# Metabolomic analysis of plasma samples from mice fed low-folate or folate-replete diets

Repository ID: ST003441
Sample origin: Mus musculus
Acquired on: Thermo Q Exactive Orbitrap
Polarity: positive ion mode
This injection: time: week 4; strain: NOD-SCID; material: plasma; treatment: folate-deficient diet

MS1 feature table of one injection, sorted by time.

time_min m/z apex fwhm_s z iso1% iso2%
14.17 229.091 1.3e5 16 - - -
14.17 918.058 1.0e5 14 - - -
14.17 408.188 9.8e4 20 - - -
14.19 70.065 3.2e5 11 - - -
14.19 207.109 2.7e5 20 - - -
14.19 157.108 2.5e5 19 - - -
14.19 175.182 2.1e5 14 - - -
14.19 391.052 9.4e4 13 - - -
14.21 175.104 9.3e4 18 - - -
14.21 175.145 8.9e4 14 - - -
14.23 175.132 1.5e5 13 - - -
14.23 168.069 8.1e4 11 - - -
14.29 853.307 1.4e5 12 - - -
14.29 845.048 9.8e4 17 - - -
14.33 861.123 8.0e4 10 - - -
14.35 877.660 8.0e4 11 - - -
14.37 149.060 8.2e4 117 - - -
14.43 147.113 8.9e5 32 - - -
14.45 877.860 9.0e4 9 - - -
14.47 975.068 7.7e4 10 - - -
14.51 803.526 7.9e4 18 - - -
14.53 853.556 8.7e4 16 - - -
14.57 189.135 5.1e5 18 - - -
14.61 714.905 1.1e5 7 - - -
14.63 975.136 1.2e5 13 - - -
14.65 803.848 1.1e5 10 - - -
14.67 714.740 1.0e5 10 - - -
14.67 803.290 8.5e4 12 - - -
14.71 616.175 3.0e5 44 1 38 -
14.71 853.370 1.3e5 15 - - -
14.75 975.279 1.4e5 18 - - -
14.75 803.647 9.2e4 22 - - -
14.75 853.745 8.0e4 10 - - -
14.88 910.259 8.0e4 18 - - -
14.90 142.948 1.0e5 203 - - -
14.92 910.393 1.1e5 16 - - -
14.96 396.915 1.4e5 173 - - -
15.00 673.229 5.5e5 154 - - -
15.00 220.925 9.4e4 122 - - -
15.02 839.643 1.3e5 29 - - -
15.04 138.055 3.2e5 214 - - -
15.04 839.841 8.3e4 15 - - -
15.06 290.087 2.2e5 113 - - -
15.12 839.443 1.2e5 27 - - -
15.12 839.241 1.1e5 20 - - -
15.20 313.176 1.3e5 211 - - -
15.22 674.231 1.7e5 123 - - -
15.30 126.055 8.9e4 214 - - -
15.34 212.084 1.4e5 52 - - -
15.39 121.028 8.5e4 101 - - -
15.63 391.960 9.9e4 179 - - -
15.73 306.852 9.3e4 16 - - -
15.75 257.933 7.2e5 16 - - -
15.75 262.888 4.7e5 18 - - -
15.75 284.870 2.6e5 18 - - -
15.81 947.314 9.2e4 7 - - -
15.87 123.040 2.7e5 312 - - -
15.87 337.899 2.2e5 16 - - -
15.87 342.854 1.2e5 15 - - -
15.93 384.221 8.0e4 26 - - -
15.95 171.138 9.0e4 73 - - -
16.03 74.096 8.2e4 33 - - -
16.14 113.071 8.0e4 33 - - -
16.16 104.071 3.1e5 146 - - -
16.30 146.980 6.0e5 197 - - -
16.34 375.937 1.1e5 165 - - -
16.36 400.887 1.0e5 185 - - -
16.50 97.991 1.2e5 229 - - -
16.50 261.121 1.0e5 145 - - -
16.52 171.138 9.0e4 46 - - -
16.52 274.944 8.4e4 107 - - -
16.54 230.140 2.6e5 166 - - -
16.54 274.932 8.1e4 92 - - -
16.56 156.077 2.9e5 150 - - -
16.56 165.088 1.2e5 141 - - -
16.56 212.081 9.7e4 68 - - -
16.56 141.051 8.0e4 30 - - -
16.58 164.067 1.1e5 204 - - -
16.60 212.014 9.8e4 84 - - -
16.60 322.910 8.7e4 151 - - -
16.60 136.076 8.1e4 173 - - -
16.62 311.945 1.1e5 135 - - -
16.70 228.196 2.6e5 191 - - -
16.70 194.118 2.2e5 165 - - -
16.70 155.107 2.1e5 158 - - -
16.72 168.069 2.2e5 74 - - -
16.72 168.138 1.6e5 126 - - -
16.80 304.899 1.3e5 181 - - -
16.80 233.968 9.5e4 135 - - -
16.82 212.085 2.5e5 143 - - -
16.84 239.139 3.6e5 190 1 14 -
16.84 193.095 1.8e5 106 - - -
16.84 452.880 1.0e5 129 - - -
16.86 162.076 1.0e5 201 - - -
16.91 175.090 7.7e4 57 - - -
16.95 278.903 1.1e5 173 - - -
16.95 198.001 1.1e5 133 - - -
16.97 173.154 1.1e5 218 - - -
17.01 125.071 5.3e5 306 - - -
17.01 194.085 2.4e5 129 - - -
